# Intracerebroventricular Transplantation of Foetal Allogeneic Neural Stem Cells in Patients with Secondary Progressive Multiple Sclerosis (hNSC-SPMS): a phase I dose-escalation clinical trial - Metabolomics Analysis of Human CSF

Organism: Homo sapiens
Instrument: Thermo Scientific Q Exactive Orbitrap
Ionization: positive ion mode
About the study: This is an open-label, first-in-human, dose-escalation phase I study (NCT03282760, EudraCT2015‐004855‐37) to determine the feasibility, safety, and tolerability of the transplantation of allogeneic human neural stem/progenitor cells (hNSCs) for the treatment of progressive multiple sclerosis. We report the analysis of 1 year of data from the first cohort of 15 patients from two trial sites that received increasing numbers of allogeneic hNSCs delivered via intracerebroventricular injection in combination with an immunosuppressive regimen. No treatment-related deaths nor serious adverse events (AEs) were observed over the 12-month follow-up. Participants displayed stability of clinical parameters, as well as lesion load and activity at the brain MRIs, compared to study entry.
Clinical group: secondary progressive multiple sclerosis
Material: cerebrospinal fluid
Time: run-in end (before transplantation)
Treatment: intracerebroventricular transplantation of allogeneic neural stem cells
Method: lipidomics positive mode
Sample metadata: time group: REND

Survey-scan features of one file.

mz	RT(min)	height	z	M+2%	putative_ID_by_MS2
425.1090	1.64	3.7e5	1	-
558.1341	1.73	1.4e6	-	-
630.1728	1.73	6.0e5	1	37
671.1990	1.73	3.9e5	1	40
354.3361	1.77	5.6e5	-	-
412.3892	1.77	3.9e5	-	-
353.2660	1.79	1.6e6	1	-
376.3178	1.79	4.0e5	-	-
282.2788	1.81	3.5e6	1	-
313.2732	1.81	9.2e5	1	-
331.2835	1.81	5.4e5	-	-
413.2751	1.81	3.6e5	-	-
371.1007	1.83	2.5e8	1	19
554.1752	1.83	1.7e8	1	34
537.1488	1.83	3.8e7	1	31
519.1383	1.83	1.7e7	1	28
595.2015	1.83	1.2e7	1	34
559.1308	1.83	1.1e7	1	31
356.0693	1.83	1.1e7	-	-
315.0925	1.83	3.9e6	-	-
575.1044	1.83	3.0e6	1	39
503.1068	1.83	2.0e6	1	-
582.2064	1.83	1.9e6	-	-
358.0655	1.83	1.2e6	-	-
266.9979	1.83	7.9e5	-	-
568.1913	1.83	6.9e5	-	-
147.0657	1.83	6.1e5	-	-
523.1337	1.83	6.0e5	-	-
268.9781	1.83	5.7e5	-	-
376.0942	1.83	5.5e5	-	-
317.0887	1.83	5.2e5	-	-
569.1917	1.83	4.3e5	1	-
359.0622	1.83	3.7e5	-	-
370.9006	1.83	3.3e5	-	-
618.1005	1.85	1.0e6	-	-
619.1004	1.85	6.7e5	1	-
405.1060	1.87	3.5e5	-	-
325.2350	1.89	4.6e5	-	-
285.2420	1.89	4.3e5	-	-
463.1300	1.91	1.0e8	1	25	C23H22F3N2O3S+
297.0822	1.91	9.4e7	-	-
223.0634	1.91	8.5e7	1	10
445.1195	1.91	7.6e7	1	24
299.0614	1.91	3.8e7	-	-
281.0506	1.91	2.5e7	-	-
298.0819	1.91	2.0e7	-	-
341.1084	1.91	1.7e7	1	14
485.1121	1.91	1.6e7	1	23
225.0426	1.91	1.5e7	1	9
209.1022	1.91	1.4e7	1	7
299.0786	1.91	1.3e7	1	4
224.0626	1.91	1.1e7	1	8
322.0773	1.91	7.9e6	-	-
300.0606	1.91	7.3e6	-	-
149.0447	1.91	7.2e6	1	5
167.0553	1.91	6.2e6	1	9
283.1209	1.91	6.1e6	-	-
191.0916	1.91	5.7e6	1	6
301.0580	1.91	5.3e6	-	-
227.0219	1.91	5.1e6	-	-
282.0496	1.91	4.3e6	1	7
190.0712	1.91	3.9e6	1	6
248.0586	1.91	3.7e6	1	9
211.0815	1.91	3.3e6	1	8
251.1490	1.91	3.2e6	1	6
283.0472	1.91	3.1e6	1	-
501.0859	1.91	3.0e6	1	34
229.0012	1.91	2.7e6	-	-
207.0317	1.91	2.6e6	-	-
283.0302	1.91	2.5e6	-	-
521.1831	1.91	2.4e6	1	22
250.0379	1.91	2.4e6	-	-
467.1242	1.91	2.3e6	1	-
151.0240	1.91	2.3e6	-	-
431.0858	1.91	2.2e6	1	7
226.0419	1.91	2.0e6	1	8
169.0345	1.91	1.9e6	-	-
264.0899	1.91	1.9e6	-	-
508.1885	1.91	1.8e6	1	-
323.0765	1.91	1.5e6	-	-
338.1086	1.91	1.5e6	1	12
287.0794	1.91	1.3e6	-	-
210.1017	1.91	1.3e6	1	-
252.0171	1.91	1.2e6	-	-
269.0688	1.91	1.1e6	-	-
192.0505	1.91	1.0e6	-	-
462.1463	1.91	9.3e5	-	-
267.0896	1.91	8.7e5	-	-
357.1397	1.91	8.5e5	1	11
193.0710	1.91	8.2e5	-	-
302.0570	1.91	8.2e5	1	-
324.0738	1.91	7.8e5	1	-
150.0443	1.91	7.7e5	-	-
168.0547	1.91	7.4e5	-	-
359.1191	1.91	7.2e5	1	-
289.0586	1.91	6.3e5	-	-
271.0481	1.91	5.7e5	-	-
228.0210	1.91	5.7e5	-	-
192.0910	1.91	5.6e5	-	-
336.3258	1.91	5.2e5	-	-	C22H42NO+
229.0188	1.91	5.1e5	-	-
253.1283	1.91	5.1e5	-	-
179.8773	1.91	4.6e5	-	-
267.0343	1.91	4.4e5	-	-
285.0093	1.91	4.3e5	-	-
489.1063	1.91	3.8e5	1	-
208.0315	1.91	3.7e5	-	-
249.0573	1.91	3.6e5	-	-
230.0006	1.91	3.5e5	-	-
213.0607	1.91	3.5e5	-	-
174.0400	1.91	3.5e5	-	-
171.0138	1.91	3.4e5	-	-
494.1723	1.93	5.2e6	1	24
477.1459	1.93	2.1e6	-	-
237.0790	1.93	1.4e6	-	-
540.1234	1.93	5.9e5	1	35
524.0970	1.93	3.8e5	-	-
284.0290	1.93	3.6e5	-	-
343.0887	1.93	3.3e5	-	-
499.1278	1.93	3.2e5	-	-
352.3205	1.95	7.7e5	1	-	C22H42NO2+
704.1900	1.95	6.3e5	1	50
709.1478	1.95	3.4e5	1	53
745.2183	1.95	3.2e5	-	-
480.1567	1.97	4.0e7	1	24
429.0884	1.97	9.3e6	1	-
415.0362	1.97	3.3e6	1	20
359.0283	1.97	1.1e6	-	-
484.1513	1.97	9.7e5	-	-
545.1203	1.97	7.0e5	1	36
341.0161	1.97	6.6e5	-	-
486.1452	1.97	6.3e5	-	-
547.2241	1.97	5.9e5	-	-
489.1455	1.97	5.9e5	1	-
433.1375	1.97	4.2e5	1	-
524.1863	1.97	4.1e5	-	-
391.0902	1.97	4.1e5	-	-
505.1770	1.99	6.1e6	1	24
507.0948	1.99	9.9e5	1	27
431.0678	1.99	9.7e5	1	22
449.0792	1.99	3.5e5	1	21
448.0994	1.99	3.2e5	-	-
690.1399	2.01	1.6e6	1	44
403.1269	2.01	1.2e6	1	15
280.2632	2.01	7.6e5	1	-
628.1939	2.05	1.7e8	1	44
669.2201	2.05	1.7e7	1	40
611.1675	2.05	7.3e6	-	-
633.1491	2.05	6.4e6	1	42
593.1571	2.05	4.8e6	-	-
613.1660	2.05	2.8e6	-	-
596.1559	2.05	7.9e5	-	-
242.0726	2.05	4.0e5	-	-
243.0709	2.05	3.7e5	-	-
637.1451	2.05	3.5e5	1	-
578.1252	2.05	3.4e5	-	-
310.3102	2.07	5.4e5	-	-
558.1350	2.09	1.4e6	-	-
654.3307	2.14	1.7e6	1	6
637.3041	2.14	1.4e6	1	-
256.2632	2.14	9.8e5	1	-
149.0231	2.14	9.1e5	-	-
614.1428	2.14	9.0e5	1	35
695.3568	2.14	4.2e5	-	-
778.2097	2.14	4.1e5	1	40
568.1909	2.16	1.2e7	1	32
336.3259	2.16	6.0e5	1	-	C22H42NO+
354.3358	2.16	5.1e5	1	-
609.2173	2.16	5.0e5	-	-
551.1659	2.16	3.3e5	-	-
371.1008	2.18	2.5e8	1	19
554.1755	2.18	1.9e8	1	35
537.1490	2.18	4.2e7	1	31
355.0694	2.18	4.0e7	-	-
519.1385	2.18	2.0e7	1	29
595.2018	2.18	1.2e7	1	30
559.1310	2.18	1.1e7	1	29
357.0659	2.18	6.6e6	-	-
415.1269	2.18	4.7e6	1	17
315.0927	2.18	4.3e6	-	-
375.0930	2.18	2.8e6	-	-
503.1072	2.18	2.6e6	1	28
575.1046	2.18	2.6e6	1	41
582.2065	2.18	1.8e6	1	35
224.0669	2.18	1.3e6	-	-
316.0919	2.18	9.5e5	-	-
317.0890	2.18	6.2e5	-	-
341.0528	2.18	4.4e5	1	18
359.0622	2.18	4.2e5	-	-
125.1004	2.18	3.4e5	-	-
632.1718	2.20	2.6e6	1	-
353.2661	2.20	2.1e6	1	-
523.0972	2.20	1.7e6	1	23
635.1275	2.20	1.3e6	1	34
313.2732	2.20	1.2e6	1	-
331.2837	2.20	6.8e5	1	-
583.1539	2.20	5.4e5	-	-
613.1454	2.20	4.2e5	-	-
584.1554	2.20	3.8e5	-	-
579.1030	2.20	3.7e5	1	-
563.0748	2.20	3.4e5	-	-
655.1942	2.20	3.2e5	-	-
413.2751	2.20	3.1e5	-	-
282.2789	2.22	4.0e6	1	2
618.1011	2.22	8.7e5	1	37
702.2128	2.24	3.8e7	1	48
743.2391	2.24	6.8e6	1	49
707.1679	2.24	1.4e6	1	44
667.1761	2.24	6.3e5	-	-
668.1765	2.24	4.7e5	-	-
723.1425	2.24	4.1e5	1	-
685.1874	2.24	3.6e5	1	-
494.1726	2.28	8.3e6	1	23
477.1462	2.28	3.6e6	1	25
237.0790	2.28	1.8e6	-	-
499.1281	2.28	7.4e5	1	21
373.0812	2.28	5.8e5	-	-
505.0863	2.28	3.8e5	1	-
535.1996	2.28	3.3e5	-	-
338.3415	2.30	3.2e6	1	-
540.1239	2.30	1.1e6	1	29
688.1593	2.30	3.9e5	1	-
480.1569	2.34	3.5e7	1	24
463.1302	2.34	3.5e7	1	24
505.1772	2.34	9.3e6	1	22
429.0885	2.34	7.0e6	1	22
485.1123	2.34	5.8e6	1	23
415.0363	2.34	3.3e6	1	21
690.1397	2.34	2.1e6	1	48
523.1880	2.34	1.5e6	1	25
359.0283	2.34	9.8e5	1	19
447.0994	2.34	9.8e5	1	-
501.0860	2.34	9.7e5	1	24
547.2241	2.34	9.5e5	1	20
507.0947	2.34	9.5e5	1	22
489.1460	2.34	8.0e5	1	21
484.1510	2.34	7.3e5	-	-
467.1246	2.34	7.0e5	1	-
545.1203	2.34	6.8e5	1	43
433.1377	2.34	6.5e5	1	16
486.1460	2.34	6.1e5	1	21
341.0168	2.34	5.6e5	1	15
475.0944	2.34	5.1e5	1	22
487.1668	2.34	4.4e5	-	-
391.0904	2.34	3.9e5	1	-
401.0753	2.34	3.2e5	1	-
642.2095	2.36	3.4e6	1	37
628.1942	2.38	2.1e8	1	44
669.2204	2.38	1.9e7	1	42
611.1678	2.38	8.3e6	1	38
633.1493	2.38	7.7e6	1	40
593.1573	2.38	5.9e6	1	36
241.0739	2.38	3.4e6	-	-
389.1114	2.38	2.7e6	-	-
649.1233	2.38	1.7e6	1	51
656.2255	2.38	1.0e6	1	41
577.1257	2.38	8.0e5	1	35
391.1077	2.38	5.0e5	1	-
242.0728	2.38	4.0e5	-	-
243.0710	2.38	3.4e5	-	-
776.2313	2.40	4.1e6	-	-
778.2315	2.40	2.2e6	-	-
817.2574	2.40	1.4e6	1	-
820.2583	2.40	4.0e5	-	-
781.1880	2.40	3.3e5	1	-
310.3103	2.46	6.2e5	1	-
614.1427	2.49	1.4e6	1	32
568.1913	2.51	1.6e7	1	34
609.2181	2.51	1.5e6	1	36
521.1359	2.51	1.3e6	-	-
503.1074	2.51	7.2e5	1	24
336.3259	2.51	4.8e5	1	-
716.2282	2.51	4.7e5	1	52
573.1466	2.51	4.3e5	1	31
551.1650	2.51	3.9e5	1	34
630.1735	2.53	8.1e6	1	42
635.1286	2.53	1.7e6	1	37
595.1363	2.53	1.5e6	1	40
523.0974	2.53	1.2e6	1	31
583.1546	2.53	6.7e5	1	34
671.1993	2.53	5.5e5	1	43
449.3373	2.53	5.2e5	-	-
850.2501	2.53	4.8e5	1	-
613.1459	2.53	4.6e5	-	-
655.1940	2.53	4.2e5	1	42
563.0743	2.53	4.0e5	1	32
579.1053	2.53	3.8e5	-	-
702.2130	2.55	5.5e7	1	52
743.2391	2.55	1.3e7	1	51
391.2839	2.55	6.2e6	1	4
707.1679	2.55	1.9e6	1	44
149.0233	2.55	1.4e6	1	-
413.2660	2.55	1.3e6	1	4
667.1760	2.55	1.1e6	1	47
279.1590	2.55	8.7e5	1	-
209.0808	2.55	6.4e5	1	-
191.0702	2.55	6.1e5	1	-	C11H11O3+
685.1866	2.55	5.8e5	1	40
723.1421	2.55	5.6e5	1	52
730.2443	2.55	4.4e5	1	38
478.3890	2.55	3.6e5	1	-
167.0338	2.55	3.2e5	-	-
690.1394	2.57	1.6e6	1	48
371.3155	2.57	4.3e5	1	-
688.1603	2.63	4.7e5	1	-
338.3416	2.67	4.2e6	1	3
642.2100	2.67	3.8e6	1	38
683.2365	2.67	1.0e6	1	39
360.3236	2.67	3.2e5	1	-
776.2317	2.70	6.7e6	1	58
817.2581	2.70	4.1e6	1	60
781.1887	2.70	3.5e5	-	-
762.1799	2.76	1.2e6	1	55
716.2292	2.80	5.5e5	1	47
891.2775	2.83	6.2e5	1	64
850.2510	2.83	5.2e5	1	69
244.1394	3.00	7.7e5	1	15
203.1129	3.07	1.3e6	-	-
200.0596	3.07	5.9e5	1	3
263.1704	3.09	6.6e5	1	-
663.4538	3.20	3.2e5	1	11
219.0905	3.33	4.4e5	-	-
399.1778	3.50	3.2e5	-	-
376.2118	3.87	2.0e6	-	-	Bisphenol A (2,3-dihydroxypropyl) glycidyl ether, C21H26O5 [M+NH4]+
209.1172	3.87	1.6e6	-	-	C12H17O3+
256.2634	3.87	1.1e6	1	-	C16H34NO+
436.2694	3.87	9.1e5	1	-
284.2948	3.87	7.0e5	1	-
419.2428	3.87	3.8e5	-	-
377.2152	4.15	4.8e5	-	-
377.1959	4.26	3.5e5	-	-
395.2259	4.28	5.3e5	-	-
197.2013	4.39	8.2e5	1	-	C12H25N2+
478.3165	4.39	5.5e5	1	-
183.1857	4.41	5.7e5	-	-	C11H23N2+
484.2695	4.57	7.9e5	1	-	C28H38NO6+
191.1067	4.57	4.2e5	-	-
466.2590	4.57	4.0e5	1	7	C28H36NO5+
358.2013	4.59	1.7e6	1	-
418.2587	4.59	6.4e5	1	-	C24H36NO5+
394.2224	4.72	2.3e6	-	-	C21H28O6 [M+NH4]+
202.0925	4.76	3.6e5	-	-
203.1130	4.78	2.2e6	1	14
184.0821	4.78	1.5e6	1	15
200.0596	4.78	1.2e6	1	-
263.1705	4.78	1.1e6	1	14
219.0906	4.78	1.0e6	1	6
244.1396	4.78	9.0e5	1	13
260.1172	4.78	5.5e5	1	-
132.1385	4.78	5.1e5	1	-	C7H18NO+
345.1248	4.78	3.9e5	1	28
199.9994	4.78	3.7e5	-	-
279.1482	4.78	3.5e5	1	-
219.0304	4.78	3.3e5	-	-
361.1023	4.78	3.1e5	1	-
199.0015	4.80	9.3e5	1	40
139.9881	4.80	4.2e5	-	-
218.0325	4.80	4.1e5	-	-
159.0191	4.80	3.7e5	-	-
